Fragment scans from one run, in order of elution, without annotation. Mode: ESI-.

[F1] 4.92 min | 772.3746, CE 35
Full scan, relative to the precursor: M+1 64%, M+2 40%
strong (>30%): 100.933 115.920 157.112 158.975 453.347 462.285 503.873 553.910 594.381
medium (5-30%): 96.941 115.931 116.100 136.961 165.217

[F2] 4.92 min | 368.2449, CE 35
strong (>30%): 199.044 224.076 296.097 324.092
medium (5-30%): 62.921 129.039 131.022 183.049 266.014 268.065 288.275

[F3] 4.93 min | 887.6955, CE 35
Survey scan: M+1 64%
strong (>30%): 279.232 281.246 311.221 887.696
medium (5-30%): 132.844 177.889 291.194 320.035 353.861 437.365 440.946 472.918 497.238 703.464

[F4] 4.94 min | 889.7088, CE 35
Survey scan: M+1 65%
strong (>30%): 281.247 889.709
medium (5-30%): 128.932 148.856 152.936 162.961 253.768 257.206 295.226 311.222 504.780 527.842 607.457

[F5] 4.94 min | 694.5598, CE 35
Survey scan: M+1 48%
strong (>30%): 116.905 281.247 346.141 612.317

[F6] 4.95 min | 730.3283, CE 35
strong (>30%): 100.934 158.976 462.288 552.339 594.386 684.436
medium (5-30%): 106.899 115.904 115.920 124.056 257.843 342.802 358.787 375.242

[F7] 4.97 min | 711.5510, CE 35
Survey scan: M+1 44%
strong (>30%): 103.131 112.986 124.848 153.031 160.831 186.206 203.161 331.104 466.804 468.729 648.419

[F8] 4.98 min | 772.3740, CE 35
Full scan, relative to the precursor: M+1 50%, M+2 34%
strong (>30%): 100.933 115.920 158.975 462.285 594.381 726.481
medium (5-30%): 86.055 109.070 124.010 141.887 295.867 521.890

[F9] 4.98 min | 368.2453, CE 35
strong (>30%): 224.076 296.097 324.092
medium (5-30%): 62.936 81.973 85.096 115.960 122.915 156.998 181.034 183.049 199.044 268.066 290.732

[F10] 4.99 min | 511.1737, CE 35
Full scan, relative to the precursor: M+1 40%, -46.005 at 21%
strong (>30%): 102.956 333.072 465.168
medium (5-30%): 112.985 227.176 238.931 315.061

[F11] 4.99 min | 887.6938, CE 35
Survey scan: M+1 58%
strong (>30%): 168.042 267.285 270.025 281.247 311.222 415.738 473.321 473.822 670.674 705.083 723.997 844.789 887.697
medium (5-30%): 601.444

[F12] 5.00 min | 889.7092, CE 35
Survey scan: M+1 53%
strong (>30%): 281.247 889.710
medium (5-30%): 139.821 171.102 238.899 259.129 293.210 311.221 313.384 456.284 483.084 607.453 692.616 829.633

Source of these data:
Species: Homo sapiens
Acquired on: Obitrap ID-X Tribrid
Time: 872 days post-mortem
Clinical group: deceased body donor
Method: HILIC, negative ESI, metabolomics
Decomposition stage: Skeletonised
Material: tibial bone
Data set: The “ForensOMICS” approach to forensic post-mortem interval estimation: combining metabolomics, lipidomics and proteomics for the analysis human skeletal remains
